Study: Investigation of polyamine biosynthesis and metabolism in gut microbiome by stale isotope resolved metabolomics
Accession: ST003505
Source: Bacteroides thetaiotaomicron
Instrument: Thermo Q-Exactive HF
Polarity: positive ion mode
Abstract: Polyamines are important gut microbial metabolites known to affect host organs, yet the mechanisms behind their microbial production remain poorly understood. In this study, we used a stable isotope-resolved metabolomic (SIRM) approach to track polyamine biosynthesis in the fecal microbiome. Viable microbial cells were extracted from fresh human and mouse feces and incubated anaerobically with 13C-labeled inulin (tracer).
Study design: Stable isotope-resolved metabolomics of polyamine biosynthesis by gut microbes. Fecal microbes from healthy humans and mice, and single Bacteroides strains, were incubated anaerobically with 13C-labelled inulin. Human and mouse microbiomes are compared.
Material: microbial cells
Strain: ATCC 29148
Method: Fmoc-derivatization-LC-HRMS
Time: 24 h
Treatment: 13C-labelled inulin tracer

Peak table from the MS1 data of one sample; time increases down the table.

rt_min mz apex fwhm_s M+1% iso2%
6.20 102.0135 8.5e6 6 - -
6.26 120.0239 1.5e7 6 - -
6.26 102.0135 9.1e6 9 - -
6.27 143.0397 3.3e7 117 - -
6.28 130.0081 1.0e7 8 - -
6.31 90.5264 1.1e7 6 - -
6.31 99.5316 9.6e6 6 - -
6.40 130.0081 9.5e6 3 - -
6.44 90.5264 1.2e7 9 - -
6.44 99.5316 9.7e6 10 - -
6.63 130.0081 8.9e6 7 - -
6.66 158.0030 2.7e7 12 - -
6.69 90.5264 1.3e7 12 - -
6.69 99.5316 9.6e6 9 - -
6.69 130.0081 9.0e6 5 - -
6.72 190.0863 1.3e7 11 12 -
6.74 90.5264 1.2e7 29 - -
6.74 99.5316 1.1e7 49 - -
6.75 274.2740 9.3e7 9 17 -
6.75 130.0081 9.1e6 6 - -
6.81 318.3004 3.1e7 9 20 3
6.81 120.0238 1.3e7 10 - -
6.83 102.0135 8.4e6 4 - -
6.87 130.0081 9.0e6 7 - -
6.88 290.2690 8.5e6 10 17 2
6.88 248.1282 8.1e6 12 16 -
6.92 398.1712 2.8e7 13 23 4
6.93 158.0030 2.7e7 22 - -
6.95 120.0239 1.1e7 28 - -
7.09 434.1712 4.1e7 11 26 4
7.09 452.2181 9.3e6 13 29 5
7.09 130.0081 8.6e6 5 - -
7.15 288.2898 5.6e7 16 17 2
7.16 408.1919 2.6e7 11 26 4
7.16 347.6057 1.1e7 16 - -
7.16 363.6139 8.2e6 16 44 -
7.19 354.1336 7.9e6 12 22 2
7.20 656.2571 4.8e7 12 42 34
7.24 90.5264 9.9e6 4 - -
7.29 397.1759 3.2e7 13 - -
7.29 158.0029 2.1e7 4 - -
7.33 90.5264 1.0e7 6 - -
7.36 158.0029 2.0e7 3 - -
7.39 422.2075 4.5e7 11 25 4
7.39 226.1187 9.4e6 11 10 -
7.39 251.0942 8.0e6 12 30 -
7.51 354.1813 1.1e7 10 22 3
7.53 302.3054 5.1e7 9 20 2
7.55 158.0030 2.2e7 27 - -
7.56 590.3015 3.9e7 9 42 15
7.56 514.2340 1.1e7 10 35 7
7.56 120.0239 9.0e6 22 - -
7.57 346.3317 1.4e7 9 21 -
7.63 90.5264 1.2e7 22 - -
7.63 99.5316 1.1e7 21 - -
7.72 292.2942 8.1e6 12 - -
7.76 602.3014 8.3e6 10 44 16
7.77 411.1915 2.5e7 13 29 -
7.77 90.5264 1.2e7 7 - -
7.77 290.2875 1.1e7 13 29 -
7.77 288.2809 1.1e7 12 - -
7.77 286.2741 1.1e7 11 29 -
7.83 395.1602 1.9e7 9 24 3
7.83 198.0494 1.1e7 19 - -
7.83 228.1959 9.1e6 13 15 -
7.88 316.3211 4.7e7 10 20 3
7.88 157.0972 3.1e7 3 - -
7.88 359.1361 8.8e6 7 22 -
7.91 337.1546 6.0e7 9 22 2
7.93 552.6392 1.5e7 9 67 -
7.94 356.1128 6.6e7 9 23 3
7.94 373.1394 1.8e7 11 21 -
7.94 131.1180 1.3e7 4 - -
7.94 116.0345 1.2e7 8 5 -
7.95 448.2231 1.9e8 9 29 -
7.95 375.1679 9.0e7 10 - -
7.95 252.1343 4.0e7 9 11 -
7.95 178.0347 2.2e7 9 6 2
7.95 378.0948 2.0e7 9 19 -
7.95 115.0869 1.6e7 8 - -
7.95 377.1747 1.3e7 10 15 -
7.95 391.1417 1.2e7 10 25 -
7.95 78.0192 1.0e7 7 - -
7.96 353.1859 3.7e8 10 25 15
7.96 157.0972 1.1e8 9 10 11
7.96 179.0821 1.1e7 9 - -
7.97 705.3645 7.9e6 6 56 30
8.00 131.1180 1.2e7 6 - -
8.00 727.3464 9.5e6 13 - -
8.02 358.1298 2.1e7 10 - -
8.03 450.2394 4.5e7 10 28 5
8.03 457.1870 1.5e7 11 27 -
8.15 376.1714 2.0e7 6 - -
8.15 300.2897 1.3e7 10 30 -
8.15 377.1746 1.1e7 6 19 -
8.15 304.3031 1.0e7 12 34 -
8.15 306.3098 9.8e6 10 31 -
8.15 455.3519 8.7e6 10 33 -
8.15 302.2965 1.1e7 11 - -
8.19 320.1257 5.2e7 6 19 3
8.19 407.6435 1.5e7 6 58 -
8.20 298.1438 9.4e7 8 19 2
8.20 498.1699 2.5e7 9 67 -
8.20 211.0866 2.0e7 8 14 -
8.20 259.5771 1.8e7 10 18 -
8.20 539.1758 1.5e7 11 - -
8.20 254.1543 1.2e7 7 30 -
8.20 339.0652 9.0e6 13 - -
8.20 288.0963 8.5e6 7 34 -
8.21 435.1915 4.3e7 8 28 4
8.22 120.0658 1.8e7 8 - -
8.22 490.1812 9.1e6 9 76 -
8.22 582.1816 8.2e6 8 28 -
8.24 330.3366 1.8e8 8 20 2
8.24 378.6226 5.3e7 9 55 -
8.25 589.1646 1.7e7 6 39 -
8.26 262.0839 1.7e7 8 14 -
8.27 240.1019 1.5e7 8 - -
8.28 179.0854 2.9e9 12 17 1
8.28 178.0778 3.2e7 13 - -
8.28 374.3628 2.9e7 8 24 -
8.28 134.0448 1.4e7 3 - -
8.28 716.2640 1.3e7 7 40 27
8.28 182.0814 8.6e6 8 - -
8.28 286.3103 8.0e6 8 22 -
8.28 90.0555 3.3e7 3 - -
8.28 414.6332 2.0e7 19 76 -
8.28 473.2183 8.4e6 9 32 -
8.29 479.1965 1.3e7 8 - -
8.30 172.1161 1.5e7 10 - -
8.30 537.2498 1.2e7 9 - -
8.30 647.1985 8.0e6 15 - -
8.31 129.1024 1.5e7 8 - -
8.33 145.1336 2.4e7 8 10 15
8.33 733.3953 9.4e6 7 58 37
8.33 451.1451 8.5e6 13 36 -
8.34 367.2016 7.5e8 9 25 17
8.34 389.1835 1.7e8 15 26 17
8.34 171.1128 1.3e8 9 - -
8.34 334.1049 2.8e7 11 - -
8.34 405.1576 2.1e7 15 - -
8.34 173.1196 1.7e7 9 - -
8.34 487.1560 1.4e7 10 - -
8.34 661.1855 9.9e6 12 - -
8.35 642.2120 8.8e6 8 49 -
8.36 90.0555 4.2e7 6 4 -
8.36 312.1229 3.0e7 10 19 4
8.36 134.0449 2.2e7 8 - -
8.37 498.2387 2.9e7 10 31 -
8.37 486.6544 2.0e7 10 35 -
8.37 450.6437 1.2e7 14 - -
8.38 755.3776 1.3e7 14 - -
8.38 642.7136 8.6e6 8 50 -
8.41 318.3188 1.5e7 8 - -
8.41 316.3121 1.4e7 10 - -
8.41 314.3053 1.4e7 10 33 -
8.41 320.3255 1.3e7 9 30 -
8.41 181.0649 1.1e7 22 - -
8.42 295.0860 1.2e7 20 10 -
8.42 118.0865 1.1e7 7 8 -
8.42 322.3322 9.5e6 9 26 -
8.43 284.2948 2.3e7 13 30 -
8.43 363.1337 1.6e7 8 22 -
8.44 286.3016 9.9e6 12 25 -
8.45 464.2545 8.1e7 10 - -
8.45 356.3523 9.4e6 13 27 -
8.46 340.1545 2.0e7 10 22 -
8.46 268.1656 1.1e7 10 22 -
8.48 118.0865 1.2e7 7 - -
8.49 465.2579 2.3e7 10 - -
8.54 180.5546 8.2e6 11 22 -
8.59 427.6412 9.0e6 4 50 -
8.61 114.0553 2.5e7 3 - -
8.61 308.0938 1.2e7 5 37 -
8.69 699.2279 1.3e7 16 52 13
8.70 525.6780 2.7e7 17 - -
8.70 697.2520 1.9e7 11 45 9
8.70 295.1524 7.9e6 11 13 -
8.72 338.1385 7.7e8 12 22 3
8.72 116.0709 3.5e8 12 6 1
8.72 160.0605 3.1e8 12 7 1
8.72 360.1206 1.8e8 12 21 -
8.72 114.0553 8.0e7 12 6 -
8.72 694.2434 4.5e7 12 87 -
8.72 376.0948 3.6e7 12 23 6
8.73 294.1489 3.7e7 12 - -
8.73 713.2171 1.8e7 13 47 13
8.73 695.7480 8.7e6 12 20 -
8.74 526.1797 1.8e7 17 51 -
8.75 351.1703 2.8e7 9 25 3
8.76 298.3105 1.2e7 11 26 -
8.79 357.1121 2.4e7 21 - -
8.80 381.2173 5.2e7 9 25 8
8.80 403.1992 1.8e7 9 27 8
8.87 197.0598 7.8e7 9 15 1
8.87 209.0598 2.3e7 24 - -
8.87 218.0651 1.8e7 27 27 -
8.87 357.6139 1.1e7 21 - -
8.88 329.2224 1.2e7 9 24 4
8.94 437.2073 1.6e7 10 26 3
8.95 358.3680 2.0e8 10 24 3
8.96 285.5832 1.1e7 9 37 -
8.97 239.0704 1.2e7 8 18 -
8.98 167.0493 8.3e6 10 23 -
8.99 402.3944 1.6e7 8 25 -
9.00 195.0806 4.5e7 9 15 1
9.03 376.2597 1.7e7 8 22 3
9.03 393.2861 7.9e6 9 25 3
9.11 439.3573 8.8e6 10 35 -
9.12 372.1266 6.2e7 9 24 4
9.12 150.0585 2.7e7 8 8 4
9.13 440.4100 5.0e7 8 30 5
9.14 90.5264 1.0e7 24 - -
9.14 99.5316 9.7e6 36 - -
9.14 226.0537 9.1e6 8 24 -
9.23 415.2116 9.6e7 12 26 -
9.24 194.1177 3.3e7 9 12 -
9.27 432.2382 1.2e7 12 26 -
9.27 118.0865 9.3e6 8 9 7
9.28 233.0598 1.1e7 6 28 -
9.31 91.0547 1.1e7 3 - -
9.32 437.1935 2.3e7 6 28 5
9.33 453.1675 1.4e7 7 27 7
9.34 473.2047 9.0e6 15 36 -
9.35 181.0649 1.5e7 13 19 -
9.35 427.1652 7.1e8 11 29 5
9.36 205.0973 3.8e7 11 13 -
9.36 249.0870 2.8e7 12 13 -
9.36 449.1472 2.5e7 11 30 -
9.39 188.0707 5.9e7 11 13 -
9.39 178.0778 2.5e7 10 - -
9.39 93.0704 1.5e7 7 - -
9.39 130.0653 1.2e7 9 - -
9.39 159.0917 1.1e7 11 10 -
9.40 121.0650 7.8e8 11 9 -
9.40 182.0813 4.0e8 11 10 -
9.40 164.0706 4.6e7 11 10 -
9.40 118.0654 4.4e7 7 - -
9.40 103.0546 4.1e7 10 10 -
9.41 179.0856 6.4e8 12 16 1
9.41 360.1594 2.5e8 11 27 4
9.41 719.3114 2.2e8 10 52 15
9.42 91.0548 3.0e7 11 9 -
9.47 382.1414 7.5e7 14 24 4
9.47 451.2227 5.4e7 12 28 5
9.47 485.2073 1.8e7 7 32 7
9.47 398.1154 1.7e7 16 27 -
9.47 93.0704 9.9e6 5 - -
9.48 220.0701 1.9e7 22 - -
9.48 379.6346 9.1e6 18 - -
9.48 144.9823 8.3e6 83 - -
9.50 103.0548 2.1e7 3 - -
9.52 208.5622 1.5e7 22 - -
9.58 379.1329 1.7e7 18 13 -
9.64 122.0684 1.7e7 5 - -
9.66 99.5316 8.0e6 11 - -
9.70 747.3063 3.5e7 9 56 16
9.70 775.3013 2.8e7 8 55 14
9.70 121.0845 2.3e7 3 - -
9.70 405.1810 1.2e7 11 32 -
9.70 600.7014 8.7e6 11 83 -
9.72 344.1646 2.7e7 10 26 -
9.73 166.0863 4.5e8 9 10 -
9.73 120.0810 3.1e8 9 9 -
9.73 388.1544 1.3e8 9 27 -
9.73 410.1364 8.5e7 12 28 5
9.73 103.0547 3.7e7 6 9 -
9.73 397.1548 2.4e7 7 28 5
9.73 426.1104 2.2e7 12 26 7
9.73 118.0654 1.8e7 6 - -
9.73 794.2747 1.1e7 9 110 -
9.73 146.0601 1.0e7 9 11 -
9.76 213.5543 2.0e7 29 28 -
9.77 132.1021 1.1e7 5 - -
9.78 407.1279 1.1e7 17 17 -
9.82 376.1519 8.3e6 10 28 12
9.83 132.1021 1.4e7 8 - -
9.83 402.2177 1.3e7 8 25 4
9.95 468.4414 3.7e7 8 32 6
9.96 261.1388 1.0e7 8 19 2
9.96 455.3521 7.9e6 10 33 5
10.07 90.5264 9.8e6 23 - -
10.16 540.4261 7.1e7 10 33 7
10.16 99.5316 9.7e6 70 - -
10.20 318.7061 1.4e7 11 - -
10.24 457.3676 1.4e8 10 32 5
10.24 439.3572 9.5e7 9 33 6
10.24 421.3465 2.2e7 9 32 5
10.27 121.0651 1.0e7 18 - -
10.32 328.1367 1.6e7 9 20 4
10.40 90.5264 1.1e7 23 - -
10.57 144.0809 1.6e7 9 12 -
10.57 205.0974 8.5e6 9 13 -
10.58 383.1755 4.3e7 9 28 4
10.64 90.5264 9.4e6 15 - -
10.68 116.0709 1.1e7 8 6 -
10.68 98.5125 9.3e6 38 - -
10.73 144.9823 8.5e6 32 - -
10.90 121.0651 2.7e7 3 10 -
10.90 182.0813 1.5e7 4 10 -
10.90 427.1654 1.5e7 2 29 4
10.90 585.2361 8.0e6 10 41 10
10.90 360.1595 7.9e6 3 25 -
10.91 563.2543 3.9e7 11 37 8
10.98 212.0727 9.6e6 23 38 -
11.01 591.2491 6.5e7 9 42 9
11.01 178.0778 1.6e7 9 - -
11.01 363.1380 8.4e6 16 17 -
11.03 687.3217 7.6e7 6 51 14
11.04 179.0856 4.4e8 9 16 1
11.04 105.0703 2.9e8 9 10 -
11.04 166.0864 2.4e8 9 10 -
11.04 344.1646 1.2e8 9 25 3
11.04 600.2130 8.3e7 8 39 9
11.04 366.1466 7.1e7 10 25 4
11.04 118.0654 2.2e7 7 - -
11.05 103.0547 1.5e7 7 9 -
11.06 382.1204 1.2e7 12 28 8
11.09 118.0654 1.5e7 7 - -
11.33 132.1021 2.0e7 8 7 -
11.36 568.4573 5.0e7 10 36 8
11.46 149.0234 7.4e7 2 - -
11.50 359.2945 1.2e7 8 - -
11.52 427.1654 1.9e7 4 29 4
11.52 121.0651 1.8e7 5 9 -
11.52 130.0864 9.1e6 7 8 -
11.53 149.0234 3.0e8 4 9 1
11.53 301.1411 2.4e7 8 19 -
11.54 279.1591 1.6e8 8 18 2
11.54 205.0860 5.2e7 8 13 1
11.71 179.0855 1.2e8 16 15 1
11.71 337.1546 5.5e7 15 22 -
11.71 311.1753 4.9e7 15 21 3
11.72 115.0869 3.0e7 10 6 -
11.72 98.0605 8.2e6 13 - -
11.73 533.2431 6.4e8 16 38 8
11.73 178.0777 1.3e7 31 20 -
11.80 556.2236 9.2e7 9 37 8
11.81 555.2255 2.8e7 18 - -
11.81 571.1993 9.5e6 17 29 9
11.87 149.0234 8.0e6 8 - -
11.99 547.2586 7.6e8 24 39 8
11.99 351.1703 2.6e7 24 21 3
11.99 129.1024 2.3e7 12 8 -
12.05 325.1910 4.7e7 19 21 3
12.05 550.2691 1.0e7 41 - -
12.15 129.1024 1.7e7 8 - -
12.18 441.3728 7.0e7 10 34 -
12.18 423.3621 3.1e7 10 32 6
12.18 569.2412 3.0e7 35 36 10
12.18 124.0871 9.6e6 3 7 -
12.26 129.1024 1.4e7 9 - -
12.30 403.2327 8.7e7 9 23 4
12.30 329.1595 2.0e7 9 17 2
12.35 425.2146 1.9e7 11 - -
12.35 124.0872 1.1e7 4 8 -
12.43 336.3261 4.2e7 12 24 3
12.43 485.2900 3.3e7 8 32 6
12.43 502.3164 9.7e6 9 29 7
12.49 280.2636 6.3e7 9 19 5
12.49 228.1960 1.1e7 10 13 -
12.49 507.2720 7.9e6 8 32 -
12.55 533.2437 4.2e7 28 37 -
12.57 399.3106 3.1e7 8 24 4
12.57 357.3000 2.6e7 8 25 3
12.57 439.3032 2.4e7 8 26 5
12.57 339.2895 1.1e7 8 24 3
12.57 439.3571 1.1e7 9 35 -
12.61 561.2750 1.4e7 10 - -
12.70 251.0469 1.9e7 8 14 1
12.74 124.0871 1.1e7 4 - -
12.82 352.3211 2.1e7 12 24 -
12.82 352.3394 1.5e7 55 - -
12.88 599.2541 1.7e7 11 44 10
12.88 582.2276 1.5e7 10 42 9
12.88 208.0606 8.6e6 10 10 -
12.88 404.1493 8.5e6 10 28 5
12.92 124.0871 1.1e7 4 7 -
13.31 149.0234 1.0e7 2 - -
13.33 256.2635 2.2e8 9 17 1
13.33 283.2633 1.3e7 9 20 2
13.35 637.3054 2.2e7 9 38 8
13.35 149.0234 1.9e7 3 - -
13.35 124.0872 1.7e7 7 - -
13.35 123.0794 8.3e6 5 - -
13.52 149.0234 1.2e8 7 9 -
13.60 124.0871 1.0e7 2 - -
13.63 803.5430 8.8e6 20 - -
13.67 149.0234 1.7e8 8 9 1
13.68 391.2840 6.2e8 20 27 4
13.68 282.2791 3.5e8 10 19 2
13.68 413.2663 5.7e7 20 25 4
13.68 279.1592 3.1e7 20 17 2
13.68 429.2402 2.5e7 16 26 4
13.68 381.2999 1.5e7 8 26 4
13.68 481.3137 1.2e7 8 27 5
13.68 167.0340 1.1e7 20 - -
13.68 441.3211 1.1e7 10 30 10
13.72 313.2737 1.8e7 12 - -
13.73 331.2843 2.2e7 13 - -
